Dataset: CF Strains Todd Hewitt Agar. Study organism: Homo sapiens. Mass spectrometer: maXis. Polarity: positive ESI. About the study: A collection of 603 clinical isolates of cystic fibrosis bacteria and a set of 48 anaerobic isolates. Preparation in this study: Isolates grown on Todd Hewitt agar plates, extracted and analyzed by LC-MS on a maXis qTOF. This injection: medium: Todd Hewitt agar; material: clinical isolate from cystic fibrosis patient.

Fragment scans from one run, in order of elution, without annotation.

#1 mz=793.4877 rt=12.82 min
>25%: m/z 793.488
5-25%: m/z 189.091; 641.439; 537.271; 244.167; 619.275; 377.073; 517.482; 541.953; 393.169; 552.313; 538.382; 695.382; 260.246; 762.496; 527.031; 551.351; 513.204; 559.522; 398.949; 707.512; 467.209; 791.240; 547.521; 607.380; 789.458; 606.562

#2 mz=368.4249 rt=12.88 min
>25%: m/z 368.428; 324.325
5-25%: m/z 324.369; 305.273; 100.870; 259.319; 243.206; 202.899; 137.131; 195.101; 223.071; 240.304; 95.088; 178.794; 325.332; 366.378; 188.071; 188.011

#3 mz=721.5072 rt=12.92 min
>25%: m/z 685.433
5-25%: m/z 552.340; 686.442; 551.329; 607.399; 321.206; 181.132; 664.455; 685.180; 148.934; 200.117; 186.121; 310.291; 501.826; 492.955; 537.406; 663.446; 718.487; 516.291; 607.584; 715.560; 551.378; 87.050; 400.138; 216.926; 682.222; 598.057; 460.451

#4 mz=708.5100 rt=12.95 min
>25%: m/z 551.326; 663.451; 607.390; 495.262; 608.397; 664.454; 552.329
5-25%: m/z 496.270; 665.459; 708.503; 666.460; 666.468; 607.488; 610.811; 537.390; 497.274; 609.403; 609.475; 96.082; 467.309; 706.451; 356.900; 548.131; 177.075; 437.200; 553.421; 243.128; 256.282

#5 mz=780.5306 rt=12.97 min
>25%: m/z 607.386; 663.449; 551.328; 664.455; 608.391; 118.088
5-25%: m/z 496.273; 495.263; 609.396; 116.069; 552.327; 665.456; 497.264; 480.293; 472.811; 552.418; 705.441; 186.128; 229.135; 356.223; 409.258; 537.939; 184.888; 597.578; 203.119; 252.967; 116.084; 145.087

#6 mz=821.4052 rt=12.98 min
>25%: m/z 685.433; 686.437
5-25%: m/z 687.433; 688.441; 409.874; 200.127; 685.369; 162.044; 99.079; 229.142; 158.115; 175.041; 422.257; 160.071; 163.098; 316.214; 129.845; 256.954; 156.099; 162.094; 348.035; 685.243; 113.052; 509.105; 337.145; 537.386; 538.142; 687.219

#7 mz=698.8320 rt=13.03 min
>25%: m/z 325.210; 203.104; 577.405; 173.081; 678.555; 175.105; 430.849; 664.342; 314.177; 378.204; 635.392; 261.116; 302.139; 226.914; 118.067; 588.867; 362.875; 561.331; 493.332; 545.276; 693.105; 446.739; 545.229; 696.532; 619.420; 631.280; 684.393; 692.765

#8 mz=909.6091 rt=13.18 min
>25%: m/z 247.166; 124.087; 242.286; 248.168
5-25%: m/z 226.951; 362.928; 243.286; 430.917; 498.906; 634.883; 46.965; 312.041; 664.463; 568.914; 247.201; 125.900; 608.391; 49.969; 190.118; 468.913; 559.908; 606.872; 90.977; 235.099; 326.891; 702.878
<5%: m/z 637.945; 244.288

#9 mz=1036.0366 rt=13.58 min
>25%: m/z 943.990; 817.310; 944.989
5-25%: m/z 811.659; 115.035; 264.733; 809.000; 459.780; 790.297; 823.796; 827.223; 338.921; 526.498; 829.820; 860.303; 852.530; 946.004; 153.003; 135.006; 888.796; 943.912; 759.794; 507.958; 521.765; 947.488; 596.880; 522.447; 552.067

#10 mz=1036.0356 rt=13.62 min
>25%: m/z 943.997; 945.003
5-25%: m/z 115.036; 465.373; 798.983; 845.094; 219.929; 940.885; 219.086; 829.105; 834.804; 825.828; 779.882; 115.057; 118.918; 790.035; 841.330; 915.286; 782.226; 595.627; 790.219; 636.897; 733.386; 777.369; 861.277; 558.188; 837.569; 285.147
